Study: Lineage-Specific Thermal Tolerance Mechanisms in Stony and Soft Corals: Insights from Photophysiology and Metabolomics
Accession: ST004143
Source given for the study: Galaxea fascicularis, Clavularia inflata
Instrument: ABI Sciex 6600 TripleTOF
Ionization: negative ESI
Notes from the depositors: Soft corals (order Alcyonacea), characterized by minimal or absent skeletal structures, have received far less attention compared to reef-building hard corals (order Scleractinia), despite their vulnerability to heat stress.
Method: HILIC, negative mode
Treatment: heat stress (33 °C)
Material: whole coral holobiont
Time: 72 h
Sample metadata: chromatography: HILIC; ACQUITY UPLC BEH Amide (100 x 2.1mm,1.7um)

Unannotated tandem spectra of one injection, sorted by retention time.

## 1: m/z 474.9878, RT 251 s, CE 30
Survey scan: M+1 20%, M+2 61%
**++++, over 50%** 217.0103

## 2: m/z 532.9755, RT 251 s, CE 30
**++++, over 50%** 374.9795
**+++, 20 to 50%** 217.0051

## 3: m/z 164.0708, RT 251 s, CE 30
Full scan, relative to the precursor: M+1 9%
**++++, over 50%** 103.0536

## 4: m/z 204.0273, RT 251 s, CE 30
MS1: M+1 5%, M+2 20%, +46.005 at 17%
**++++, over 50%** 59.0140, 61.9869
**+++, 20 to 50%** 60.0179

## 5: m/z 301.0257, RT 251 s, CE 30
**++++, over 50%** 59.0135, 159.0156, 201.0278
**+++, 20 to 50%** 248.9836

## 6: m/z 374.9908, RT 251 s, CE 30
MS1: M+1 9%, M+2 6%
**++++, over 50%** 217.0015
**+++, 20 to 50%** 59.0157, 173.0112
**++, 5 to 20%** 156.9816
**+, up to 5%** 173.0254

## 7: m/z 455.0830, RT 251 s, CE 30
**++++, over 50%** 99.0082

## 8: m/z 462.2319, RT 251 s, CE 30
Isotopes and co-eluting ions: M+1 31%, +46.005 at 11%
**++++, over 50%** 169.0835
**+++, 20 to 50%** 96.0086, 217.1084
**++, 5 to 20%** 109.0108, 164.0712

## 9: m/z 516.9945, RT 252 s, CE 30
**++++, over 50%** 217.0038, 374.9896
**+, up to 5%** 59.0160

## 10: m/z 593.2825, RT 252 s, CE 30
**++++, over 50%** 484.2903
**++, 5 to 20%** 314.1741

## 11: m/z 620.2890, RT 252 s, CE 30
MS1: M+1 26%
**++++, over 50%** 484.2813
**+++, 20 to 50%** 532.2062, 620.2976
**++, 5 to 20%** 61.9872, 484.3073

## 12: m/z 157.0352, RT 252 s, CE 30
**++++, over 50%** 59.0146

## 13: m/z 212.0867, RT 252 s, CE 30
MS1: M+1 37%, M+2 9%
**++++, over 50%** 130.0874

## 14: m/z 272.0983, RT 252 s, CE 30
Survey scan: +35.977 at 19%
**++++, over 50%** 130.0864
**+++, 20 to 50%** 210.0558

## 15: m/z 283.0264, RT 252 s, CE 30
**++++, over 50%** 61.9885

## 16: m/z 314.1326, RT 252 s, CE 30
**++++, over 50%** 61.9880

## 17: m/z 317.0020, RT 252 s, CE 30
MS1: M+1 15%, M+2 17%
**++++, over 50%** 159.0136, 216.9989
**+++, 20 to 50%** 59.0157
**++, 5 to 20%** 116.9326, 173.0165, 256.9897

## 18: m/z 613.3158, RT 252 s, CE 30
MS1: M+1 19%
**++++, over 50%** 569.2975

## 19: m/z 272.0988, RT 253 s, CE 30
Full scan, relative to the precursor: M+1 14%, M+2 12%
**++++, over 50%** 130.0890
**+++, 20 to 50%** 59.0144

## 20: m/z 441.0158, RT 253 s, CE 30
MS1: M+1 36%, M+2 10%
**++++, over 50%** 201.0284, 217.0087
**+++, 20 to 50%** 378.8896

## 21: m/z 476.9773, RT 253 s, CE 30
**++++, over 50%** 291.0020, 334.9554

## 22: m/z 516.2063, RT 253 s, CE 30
**++++, over 50%** 516.2006
**++, 5 to 20%** 516.2415

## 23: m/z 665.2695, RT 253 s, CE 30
**++++, over 50%** 128.0348, 249.0546
**+++, 20 to 50%** 171.0802

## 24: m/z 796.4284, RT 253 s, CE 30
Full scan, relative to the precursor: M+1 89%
**++++, over 50%** 796.4172
**+++, 20 to 50%** 752.4075

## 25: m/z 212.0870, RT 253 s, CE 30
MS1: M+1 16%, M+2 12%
**++++, over 50%** 130.0881
**++, 5 to 20%** 59.0144

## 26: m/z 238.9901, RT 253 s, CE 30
**++++, over 50%** 160.9590
**+++, 20 to 50%** 59.0130, 71.0153, 223.0310
**++, 5 to 20%** 178.9680
**+, up to 5%** 116.9372, 149.0096

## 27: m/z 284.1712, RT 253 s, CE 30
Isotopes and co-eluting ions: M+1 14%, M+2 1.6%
**++++, over 50%** 61.9894
**++, 5 to 20%** 59.0153

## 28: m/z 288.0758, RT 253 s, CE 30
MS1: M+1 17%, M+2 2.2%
**++++, over 50%** 130.0869

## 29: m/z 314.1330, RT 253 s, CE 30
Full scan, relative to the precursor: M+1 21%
**++++, over 50%** 59.0122, 61.9902

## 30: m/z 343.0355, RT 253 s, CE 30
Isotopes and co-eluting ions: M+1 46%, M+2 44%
**++++, over 50%** 201.0255
**+++, 20 to 50%** 59.0138, 157.0386

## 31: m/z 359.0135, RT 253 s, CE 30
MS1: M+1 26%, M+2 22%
**++++, over 50%** 217.0010
**+++, 20 to 50%** 59.0143, 173.0140, 201.0221
**++, 5 to 20%** 157.0306
**+, up to 5%** 156.9842

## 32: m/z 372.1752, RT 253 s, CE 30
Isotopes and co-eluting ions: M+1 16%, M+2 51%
**++++, over 50%** 130.0522, 187.0720
**+++, 20 to 50%** 143.0794, 202.1110
**++, 5 to 20%** 61.9919

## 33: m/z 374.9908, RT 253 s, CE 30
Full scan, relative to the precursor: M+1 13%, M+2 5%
**++++, over 50%** 217.0048
**+++, 20 to 50%** 173.0140
**++, 5 to 20%** 59.0142

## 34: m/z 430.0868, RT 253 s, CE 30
**++++, over 50%** 288.0748
**+++, 20 to 50%** 130.0868
**++, 5 to 20%** 164.0785

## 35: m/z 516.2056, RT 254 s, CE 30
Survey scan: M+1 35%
**++++, over 50%** 387.1588, 516.2126
**+++, 20 to 50%** 373.1558
**++, 5 to 20%** 312.1194

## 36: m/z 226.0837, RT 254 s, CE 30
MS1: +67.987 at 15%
**++++, over 50%** 130.0889
**+++, 20 to 50%** 59.0135, 127.0531
**++, 5 to 20%** 42.0001

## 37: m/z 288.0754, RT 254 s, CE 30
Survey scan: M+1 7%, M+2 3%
**++++, over 50%** 130.0871
**++, 5 to 20%** 59.0133

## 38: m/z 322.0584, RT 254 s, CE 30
**++++, over 50%** 164.0684

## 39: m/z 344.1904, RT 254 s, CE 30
**++++, over 50%** 59.0145, 225.1339
**+++, 20 to 50%** 136.0394, 158.0342, 201.0289, 202.0257, 207.1331, 239.9995
**+, up to 5%** 41.0160

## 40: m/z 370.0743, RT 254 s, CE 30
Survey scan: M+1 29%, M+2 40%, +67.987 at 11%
**++++, over 50%** 221.0350, 228.0453, 288.0730, 294.0618
**++, 5 to 20%** 59.0132, 61.9901, 130.0855

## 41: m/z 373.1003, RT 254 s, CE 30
**++++, over 50%** 248.9679
**+++, 20 to 50%** 59.0148, 169.0989, 319.0776, 329.1771

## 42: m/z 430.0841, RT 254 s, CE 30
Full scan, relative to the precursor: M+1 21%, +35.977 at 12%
**++++, over 50%** 272.0961, 288.0735
**++, 5 to 20%** 217.0049

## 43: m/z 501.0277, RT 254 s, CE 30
**++++, over 50%** 201.0349, 217.0012, 359.0124
**++, 5 to 20%** 441.2299

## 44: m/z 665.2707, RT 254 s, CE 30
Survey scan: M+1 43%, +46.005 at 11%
**++++, over 50%** 249.0551
**+++, 20 to 50%** 128.0322

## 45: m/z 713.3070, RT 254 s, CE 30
**++++, over 50%** 713.3063
**+, up to 5%** 78.9591

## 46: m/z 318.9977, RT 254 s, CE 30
**++++, over 50%** 176.9677
**+++, 20 to 50%** 161.0096
**++, 5 to 20%** 59.0105, 258.9650

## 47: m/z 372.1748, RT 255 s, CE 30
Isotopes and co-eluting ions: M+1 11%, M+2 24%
**++++, over 50%** 187.0711
**+++, 20 to 50%** 130.0531, 212.0764, 354.1124
**++, 5 to 20%** 74.0259, 125.0726, 143.0901, 166.0896, 258.1110
**+, up to 5%** 272.0941

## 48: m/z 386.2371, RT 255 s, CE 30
**++++, over 50%** 173.1096, 386.2358
**+++, 20 to 50%** 59.0122, 130.0882, 131.0776, 178.0370, 304.0500
**++, 5 to 20%** 172.9656, 173.1005, 200.1872

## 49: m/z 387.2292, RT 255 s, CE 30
**++++, over 50%** 61.9868, 242.1937, 313.2200
**+++, 20 to 50%** 59.0148, 130.0862, 174.1016, 343.1992, 357.1915

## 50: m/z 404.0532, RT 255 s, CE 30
**++++, over 50%** 300.9562
**+++, 20 to 50%** 237.9961, 246.0714, 272.9654
**++, 5 to 20%** 61.9896, 236.0301, 240.0017, 272.9513, 298.0276, 298.0397

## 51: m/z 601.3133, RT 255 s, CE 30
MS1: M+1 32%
**++++, over 50%** 557.2807, 557.3027
**+++, 20 to 50%** 527.2842, 539.2686, 571.3251
**++, 5 to 20%** 527.3069, 556.9797

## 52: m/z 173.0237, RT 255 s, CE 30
**++++, over 50%** 136.9365

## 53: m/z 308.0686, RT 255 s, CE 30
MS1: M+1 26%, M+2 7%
**++++, over 50%** 61.9883

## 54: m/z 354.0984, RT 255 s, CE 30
**++++, over 50%** 272.0977
**+++, 20 to 50%** 130.0863

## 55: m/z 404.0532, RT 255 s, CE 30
**++++, over 50%** 272.9626, 368.0262
**+++, 20 to 50%** 206.0153, 240.0045, 258.9464, 272.9524, 300.0247, 300.9503, 322.0623
**++, 5 to 20%** 41.9987, 226.0393, 228.0470

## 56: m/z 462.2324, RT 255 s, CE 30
**++++, over 50%** 388.1966
**+++, 20 to 50%** 151.0751, 169.0846, 218.1041, 236.1098
**++, 5 to 20%** 59.0145, 73.0309, 358.9527, 388.1728
**+, up to 5%** 130.0896, 173.0456

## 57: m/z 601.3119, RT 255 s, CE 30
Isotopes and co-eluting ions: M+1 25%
**++++, over 50%** 527.2840, 557.2930
**++, 5 to 20%** 428.2428, 571.3088

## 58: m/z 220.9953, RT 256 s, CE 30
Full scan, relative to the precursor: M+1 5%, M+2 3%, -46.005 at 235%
**++++, over 50%** 59.0149, 160.9746

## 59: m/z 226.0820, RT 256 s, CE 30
**++++, over 50%** 130.0855
**+++, 20 to 50%** 145.0608
**++, 5 to 20%** 127.0552

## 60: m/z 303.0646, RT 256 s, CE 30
**++++, over 50%** 96.9594, 100.0098, 156.0739
**+++, 20 to 50%** 59.0133, 74.0282, 161.0159, 243.0403, 283.1302
